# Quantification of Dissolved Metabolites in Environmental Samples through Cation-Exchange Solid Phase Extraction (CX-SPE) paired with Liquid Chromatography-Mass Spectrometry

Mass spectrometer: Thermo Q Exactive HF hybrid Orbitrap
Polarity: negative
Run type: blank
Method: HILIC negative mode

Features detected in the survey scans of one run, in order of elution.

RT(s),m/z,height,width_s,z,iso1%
12,184.063,2.0e5,8,-,-
12,174.078,2.0e5,9,-,-
12,190.073,1.9e5,10,-,-
12,210.079,1.8e5,9,-,-
12,104.024,1.8e5,6,-,-
12,74.024,1.8e5,16,-,-
12,185.083,1.8e5,8,-,-
12,216.089,1.8e5,8,-,-
12,225.089,1.7e5,9,-,-
12,173.046,1.7e5,8,-,-
12,119.061,1.7e5,7,-,-
12,146.035,1.7e5,5,-,-
12,160.062,1.7e5,5,-,-
12,191.094,1.5e5,4,-,-
12,152.046,1.5e5,4,-,-
12,201.078,1.5e5,7,-,-
12,111.019,1.5e5,12,-,-
12,119.024,1.5e5,8,-,-
12,151.062,1.5e5,4,-,-
12,165.078,1.4e5,8,-,-
12,148.062,1.4e5,5,-,-
12,199.074,1.4e5,13,-,-
12,113.035,1.4e5,27,-,-
12,228.089,1.4e5,13,-,-
12,158.047,1.3e5,10,-,-
12,169.052,1.3e5,13,-,-
12,125.035,1.3e5,7,-,-
12,79.029,1.3e5,6,-,-
12,188.094,1.3e5,16,-,-
12,142.040,1.3e5,13,-,-
12,137.046,1.2e5,4,-,-
12,94.040,1.2e5,6,-,-
12,203.094,1.2e5,7,-,-
12,237.090,1.2e5,8,-,-
12,164.082,1.2e5,10,-,-
12,147.031,1.2e5,4,-,-
12,158.072,1.2e5,16,-,-
12,174.067,1.2e5,8,-,-
12,98.035,1.2e5,5,-,-
12,155.036,1.1e5,10,-,-
12,196.064,1.1e5,26,-,-
12,188.057,1.1e5,17,-,-
12,117.045,1.1e5,9,-,-
12,84.019,1.1e5,13,-,-
12,122.072,1.0e5,9,-,-
12,149.083,1.0e5,5,-,-
12,119.035,1.0e5,4,-,-
12,187.073,9.7e4,6,-,-
12,176.082,9.6e4,9,-,-
12,176.057,9.6e4,13,-,-
12,243.100,9.3e4,14,-,-
12,135.030,9.2e4,8,-,-
12,139.051,9.0e4,5,-,-
12,138.030,9.0e4,6,-,-
12,241.085,8.9e4,5,-,-
12,164.046,8.7e4,14,-,-
12,94.004,8.2e4,7,-,-
12,179.057,8.1e4,25,-,-
12,140.046,8.1e4,6,-,-
12,93.045,7.8e4,6,-,-
12,178.062,7.6e4,13,-,-
12,255.100,7.4e4,16,-,-
12,200.058,7.2e4,27,-,-
12,122.024,6.9e4,10,-,-
12,96.044,6.7e4,8,-,-
12,218.105,6.2e4,14,-,-
12,126.066,6.2e4,12,-,-
12,143.071,6.2e4,18,-,-
12,152.082,5.7e4,15,-,-
12,205.073,5.1e4,7,-,-
12,260.130,5.0e4,5,-,-
12,154.062,4.8e4,10,-,-
12,175.098,4.7e4,12,-,-
12,103.039,4.5e4,22,-,-
12,85.003,4.5e4,13,-,-
12,126.030,4.4e4,30,-,-
12,215.105,4.2e4,5,-,-
12,108.032,4.1e4,16,-,-
13,113.060,5.1e4,10,-,-
14,152.035,5.7e4,35,-,-
15,172.051,6.5e4,27,-,-
15,181.052,6.3e4,5,-,-
15,220.084,4.9e4,18,-,-
17,167.053,1.1e5,17,-,-
18,61.027,6.8e4,14,-,-
18,112.003,4.6e4,10,-,-
19,122.967,1.6e5,70,-,-
19,212.134,9.2e4,13,-,-
19,61.005,5.1e4,9,-,-
19,339.905,4.8e4,14,-,-
19,227.313,4.8e4,6,-,-
20,98.024,2.2e5,175,-,-
20,72.008,1.8e5,79,-,-
20,128.034,9.7e4,71,-,-
20,179.093,4.9e4,23,-,-
20,61.001,3.1e5,6,-,-
21,229.084,7.8e4,10,-,-
21,151.051,5.5e4,49,-,-
21,195.067,4.7e4,14,-,-
22,61.996,3.1e5,23,-,-
